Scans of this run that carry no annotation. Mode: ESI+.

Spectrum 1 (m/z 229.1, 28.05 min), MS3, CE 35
168.8 [5] 183.0 [7] 187.1 [42] 201.0 [5] 210.9 [16] 212.0 [100]

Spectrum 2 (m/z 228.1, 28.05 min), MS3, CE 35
182.0 [3] 200.1 [52] 211.1 [100]

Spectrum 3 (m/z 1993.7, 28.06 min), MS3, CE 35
1793.4 [7] 1913.2 [17] 1917.1 [7] 1918.2 [15] 1923.7 [45] 1937.2 [15] 1938.4 [34] 1941.1 [11] 1942.4 [13] 1945.7 [22] 1947.8 [27] 1952.5 [68] 1960.7 [16] 1962.6 [38] 1965.5 [19] 1969.3 [12] 1974.1 [27] 1979.6 [13] 1983.3 [39] 1985.9 [17] 1987.1 [9] 1993.6 [100]

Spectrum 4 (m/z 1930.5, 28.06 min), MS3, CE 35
1734.8 [2] 1771.8 [2] 1822.3 [4] 1828.3 [34] 1842.3 [13] 1845.4 [6] 1853.5 [3] 1884.6 [3] 1893.5 [12] 1894.4 [16] 1899.5 [4] 1901.0 [3] 1906.1 [100] 1910.2 [12] 1912.6 [3] 1920.1 [54] 1921.4 [2] 1922.3 [17] 1925.6 [10] 1927.3 [3] 1930.9 [31]

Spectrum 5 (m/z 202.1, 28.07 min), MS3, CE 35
97.9 [3] 115.9 [10] 124.0 [3] 142.0 [12] 166.0 [5] 173.5 [2] 174.1 [12] 183.9 [100]

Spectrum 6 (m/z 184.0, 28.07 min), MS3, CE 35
85.9 [3] 124.0 [29] 142.0 [100] 155.9 [8] 166.0 [32]

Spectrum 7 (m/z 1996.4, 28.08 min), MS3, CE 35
1873.3 [15] 1881.7 [20] 1884.2 [7] 1891.8 [30] 1893.9 [11] 1908.5 [9] 1940.9 [40] 1944.2 [15] 1949.9 [26] 1953.9 [7] 1955.3 [15] 1956.5 [18] 1961.4 [29] 1968.7 [100] 1971.5 [12] 1976.4 [42] 1977.3 [61] 1981.7 [22] 1984.0 [38] 1986.2 [20] 1987.0 [78] 1988.0 [13]

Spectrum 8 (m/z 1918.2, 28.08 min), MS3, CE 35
1669.8 [12] 1794.9 [7] 1816.9 [15] 1824.0 [7] 1828.1 [35] 1839.4 [31] 1840.1 [7] 1850.9 [11] 1875.1 [42] 1877.5 [11] 1879.9 [100] 1886.9 [24] 1888.5 [9] 1893.5 [18] 1895.1 [89] 1898.1 [71] 1899.9 [14] 1901.0 [7] 1903.7 [46] 1907.4 [54] 1913.4 [7] 1914.4 [28]

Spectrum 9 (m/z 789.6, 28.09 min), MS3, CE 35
438.3 [5] 505.0 [3] 518.7 [22] 607.4 [12] 624.0 [14] 663.8 [3] 667.4 [5] 672.4 [6] 676.5 [23] 681.1 [100] 715.1 [14] 717.6 [19] 728.4 [14] 732.2 [48] 737.5 [7] 745.4 [17] 746.0 [10] 759.5 [29] 767.0 [4] 771.0 [14] 772.1 [57] 780.5 [84]

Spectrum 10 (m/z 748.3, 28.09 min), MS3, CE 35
274.1 [6] 323.3 [5] 371.2 [7] 387.3 [22] 453.5 [4] 456.3 [10] 520.1 [30] 550.4 [5] 591.3 [4] 599.1 [22] 620.1 [19] 634.1 [31] 651.8 [15] 656.3 [45] 662.6 [87] 671.7 [51] 681.8 [12] 693.8 [22] 700.1 [12] 702.3 [3] 705.9 [100] 736.3 [23]

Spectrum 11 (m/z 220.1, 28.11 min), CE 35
89.9 [17] 115.9 [4] 174.1 [4] 184.1 [28] 202.1 [100]

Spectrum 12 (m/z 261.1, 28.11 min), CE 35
243.1 [100]

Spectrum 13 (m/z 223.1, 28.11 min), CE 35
119.9 [100] 206.0 [5]

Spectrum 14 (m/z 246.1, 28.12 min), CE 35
132.0 [4] 200.1 [11] 211.0 [4] 228.0 [91] 229.1 [100]

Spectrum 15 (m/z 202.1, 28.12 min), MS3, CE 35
97.8 [3] 99.8 [4] 116.0 [15] 124.1 [4] 142.0 [13] 156.0 [2] 166.0 [8] 174.0 [23] 184.0 [100]

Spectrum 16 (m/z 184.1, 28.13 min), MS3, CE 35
95.3 [3] 124.0 [22] 142.0 [100] 156.0 [4] 166.0 [30]

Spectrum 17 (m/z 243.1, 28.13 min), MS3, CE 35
132.0 [10] 197.1 [100] 225.0 [63]

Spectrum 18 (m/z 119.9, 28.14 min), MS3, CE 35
92.7 [100] 103.0 [80]

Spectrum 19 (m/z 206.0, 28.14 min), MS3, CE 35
132.0 [9] 159.9 [100] 178.0 [42]

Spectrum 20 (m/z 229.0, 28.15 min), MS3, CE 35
181.2 [3] 183.1 [19] 186.9 [27] 201.1 [41] 209.5 [3] 210.8 [100] 212.0 [95]

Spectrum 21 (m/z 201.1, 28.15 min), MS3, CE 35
86.0 [24] 114.2 [3] 114.9 [3] 133.0 [12] 141.1 [25] 156.0 [12] 183.0 [100] 184.0 [10]

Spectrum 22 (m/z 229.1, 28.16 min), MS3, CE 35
165.9 [2] 168.9 [8] 183.1 [13] 187.1 [30] 201.2 [2] 210.9 [12] 212.1 [100]

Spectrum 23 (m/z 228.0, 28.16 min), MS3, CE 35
154.6 [2] 183.4 [6] 200.1 [64] 211.0 [100]

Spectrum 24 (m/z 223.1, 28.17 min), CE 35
119.9 [100] 206.0 [4]

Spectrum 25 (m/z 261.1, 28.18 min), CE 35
243.1 [100] 244.0 [3]

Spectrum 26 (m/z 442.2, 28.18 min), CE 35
202.0 [13] 216.8 [6] 220.2 [86] 223.1 [100] 226.5 [6] 230.1 [24] 360.9 [11] 378.7 [10] 398.0 [22] 401.2 [6] 406.1 [17] 406.8 [16] 410.1 [14] 418.2 [43] 419.7 [6] 421.5 [10] 423.1 [18] 424.2 [23] 427.0 [13] 428.9 [14] 430.3 [6] 434.0 [6]

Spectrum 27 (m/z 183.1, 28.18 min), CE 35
128.9 [10] 141.9 [8] 146.9 [53] 164.9 [100]

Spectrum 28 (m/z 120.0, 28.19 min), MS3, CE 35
93.0 [88] 103.1 [25] 114.8 [100]

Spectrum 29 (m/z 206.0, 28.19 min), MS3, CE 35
160.0 [100] 177.7 [28] 187.9 [17]

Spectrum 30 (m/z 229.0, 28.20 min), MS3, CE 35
169.0 [4] 183.1 [17] 187.0 [28] 201.2 [41] 210.8 [100] 212.0 [55]

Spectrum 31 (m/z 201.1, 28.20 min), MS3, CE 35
86.0 [19] 115.0 [6] 133.0 [5] 138.0 [4] 141.0 [30] 155.5 [6] 156.1 [17] 166.2 [2] 182.9 [100] 184.1 [13]

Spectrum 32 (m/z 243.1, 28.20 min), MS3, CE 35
132.0 [9] 197.0 [100] 225.0 [72]

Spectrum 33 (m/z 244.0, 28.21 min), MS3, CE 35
132.4 [9] 145.8 [7] 197.2 [79] 198.3 [72] 225.1 [100] 226.1 [64]

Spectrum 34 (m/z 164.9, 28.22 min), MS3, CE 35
121.0 [3] 128.9 [26] 137.2 [3] 146.3 [2] 146.9 [100]

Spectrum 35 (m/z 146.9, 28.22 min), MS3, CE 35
68.9 [100] 86.9 [9] 111.0 [9]

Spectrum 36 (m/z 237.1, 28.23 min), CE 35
120.0 [100] 218.9 [4] 220.1 [4]

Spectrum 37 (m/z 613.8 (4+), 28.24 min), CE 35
489.6 [7] 565.9 [8] 678.6 [41] 679.6 [8] 754.6 [12] 1938.3 [30] 1946.9 [15] 1955.3 [13] 1958.2 [10] 1959.2 [13] 1959.9 [20] 1960.7 [16] 1965.8 [24] 1978.8 [21] 1979.6 [8] 1981.1 [33] 1982.8 [11] 1988.5 [12] 1990.4 [100] 1994.6 [14] 1995.4 [8] 1996.3 [14]

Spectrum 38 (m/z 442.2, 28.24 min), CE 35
220.1 [49] 223.2 [100] 229.1 [5] 326.3 [15] 327.2 [6] 336.3 [5] 348.1 [5] 348.8 [8] 367.9 [15] 372.1 [8] 385.9 [7] 393.4 [9] 399.5 [11] 406.4 [5] 409.5 [29] 414.1 [12] 415.0 [6] 415.6 [5] 425.3 [8] 427.3 [9] 432.9 [40] 433.7 [6]

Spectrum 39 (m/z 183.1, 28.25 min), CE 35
128.9 [14] 141.9 [7] 146.9 [56] 165.0 [100]

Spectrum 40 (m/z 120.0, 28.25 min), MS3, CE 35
78.9 [22] 92.9 [100] 103.1 [39]

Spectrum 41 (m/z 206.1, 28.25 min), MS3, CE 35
105.1 [12] 132.2 [9] 160.0 [100] 178.3 [11]

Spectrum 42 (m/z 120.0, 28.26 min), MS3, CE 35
92.8 [73] 102.7 [100]

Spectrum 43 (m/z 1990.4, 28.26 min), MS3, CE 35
1857.7 [10] 1859.6 [8] 1862.4 [11] 1885.0 [7] 1910.1 [16] 1916.2 [10] 1921.1 [14] 1922.2 [24] 1923.1 [12] 1942.7 [10] 1952.7 [86] 1953.5 [9] 1957.5 [57] 1959.4 [13] 1968.7 [62] 1969.4 [100] 1971.3 [11] 1976.0 [21] 1976.9 [12] 1979.3 [18] 1982.0 [66] 1990.1 [18]

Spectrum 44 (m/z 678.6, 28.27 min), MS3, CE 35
226.1 [5] 257.0 [13] 459.4 [17] 460.1 [5] 461.7 [42] 479.1 [57] 512.5 [14] 566.1 [100] 566.9 [44] 573.5 [43] 590.4 [16] 591.6 [30] 635.2 [93] 652.2 [17] 660.9 [16] 667.4 [15] 669.9 [62]

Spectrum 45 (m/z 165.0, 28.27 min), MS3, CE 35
101.1 [3] 110.8 [7] 128.9 [19] 137.1 [4] 146.9 [100]

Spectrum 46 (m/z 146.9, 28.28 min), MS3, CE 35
68.9 [100] 77.1 [30] 129.1 [50]

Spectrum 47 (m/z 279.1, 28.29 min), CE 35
116.0 [41] 136.0 [21] 146.9 [5] 204.9 [2] 215.1 [3] 233.2 [5] 234.1 [4] 261.1 [4] 262.1 [100] 266.8 [2]

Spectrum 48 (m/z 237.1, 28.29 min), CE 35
119.9 [100] 191.1 [2] 219.0 [7] 220.1 [3]

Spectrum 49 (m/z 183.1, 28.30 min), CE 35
129.0 [9] 141.9 [6] 146.8 [45] 164.9 [100]

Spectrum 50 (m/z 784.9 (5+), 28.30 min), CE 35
596.0 [7] 739.1 [8] 853.5 [8] 914.7 [8] 918.1 [7] 979.2 [12] 1871.6 [16] 1893.0 [8] 1914.8 [7] 1915.4 [12] 1931.0 [12] 1948.3 [8] 1951.6 [8] 1966.2 [28] 1975.9 [10] 1978.2 [10] 1979.0 [19] 1983.9 [13] 1993.0 [8] 1994.3 [10] 1996.5 [31] 1997.9 [100]

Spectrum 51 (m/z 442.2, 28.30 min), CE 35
220.1 [81] 223.1 [100] 229.4 [13] 314.8 [23] 327.3 [14] 330.6 [17] 352.0 [16] 356.0 [23] 376.6 [19] 388.1 [21] 388.7 [14] 391.4 [18] 397.2 [14] 406.4 [25] 408.8 [13] 412.5 [21] 413.6 [40] 421.0 [29] 424.0 [39] 430.5 [20] 432.8 [27] 433.7 [53]

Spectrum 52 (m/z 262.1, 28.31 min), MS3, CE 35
95.7 [3] 114.0 [20] 115.9 [4] 121.1 [6] 147.0 [41] 203.5 [4] 216.1 [6] 220.1 [5] 234.1 [100]

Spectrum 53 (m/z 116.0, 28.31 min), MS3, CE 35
69.9 [100]

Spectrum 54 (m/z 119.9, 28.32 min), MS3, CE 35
93.0 [100]

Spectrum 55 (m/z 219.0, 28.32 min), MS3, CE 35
118.1 [14] 190.5 [16] 191.1 [100]

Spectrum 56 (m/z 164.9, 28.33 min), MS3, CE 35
110.7 [4] 129.0 [25] 137.2 [3] 146.9 [100]

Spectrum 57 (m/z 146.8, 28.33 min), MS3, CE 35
69.0 [100] 96.0 [33] 111.1 [10] 129.1 [69]

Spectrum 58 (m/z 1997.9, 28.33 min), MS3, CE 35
1878.9 [18] 1890.1 [7] 1894.1 [11] 1915.7 [17] 1920.6 [13] 1922.7 [10] 1935.8 [40] 1941.5 [7] 1948.8 [100] 1951.7 [15] 1953.4 [17] 1954.2 [25] 1956.0 [8] 1963.4 [7] 1965.0 [44] 1971.2 [9] 1979.2 [13] 1979.9 [60] 1982.0 [30] 1990.2 [7] 1994.2 [30] 1995.1 [22]

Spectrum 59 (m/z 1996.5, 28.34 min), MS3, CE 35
1831.4 [9] 1832.8 [18] 1898.3 [7] 1910.4 [8] 1915.2 [17] 1926.0 [6] 1932.7 [22] 1940.9 [47] 1961.3 [8] 1964.3 [16] 1971.8 [14] 1973.3 [61] 1976.2 [10] 1977.1 [17] 1979.5 [30] 1982.1 [39] 1985.0 [15] 1986.0 [25] 1989.8 [14] 1991.2 [40] 1992.9 [19] 1994.6 [100]

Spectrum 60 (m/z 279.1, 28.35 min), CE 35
115.9 [42] 121.0 [3] 136.0 [21] 147.0 [3] 262.1 [100]

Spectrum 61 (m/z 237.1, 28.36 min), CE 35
120.0 [100] 191.0 [2] 219.0 [4] 220.1 [7]

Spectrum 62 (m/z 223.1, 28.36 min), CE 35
120.0 [36] 121.0 [100] 182.9 [7] 207.0 [5]

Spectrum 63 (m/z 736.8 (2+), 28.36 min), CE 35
226.3 [6] 354.3 [12] 586.1 [6] 600.2 [10] 604.4 [14] 608.4 [100] 662.4 [6] 692.0 [7] 694.2 [9] 701.1 [29] 723.4 [15] 725.0 [30] 852.9 [9] 862.5 [27] 917.2 [13] 921.1 [17] 982.3 [6] 1180.4 [5] 1215.7 [8] 1307.7 [5] 1308.5 [5] 1326.7 [8]

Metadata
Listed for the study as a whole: food metagenome, blank sample
Instrument: LTQ-FT (Thermo Fisher Scientific)
Sample: food: Pork hum; organism: food metagenome
Study: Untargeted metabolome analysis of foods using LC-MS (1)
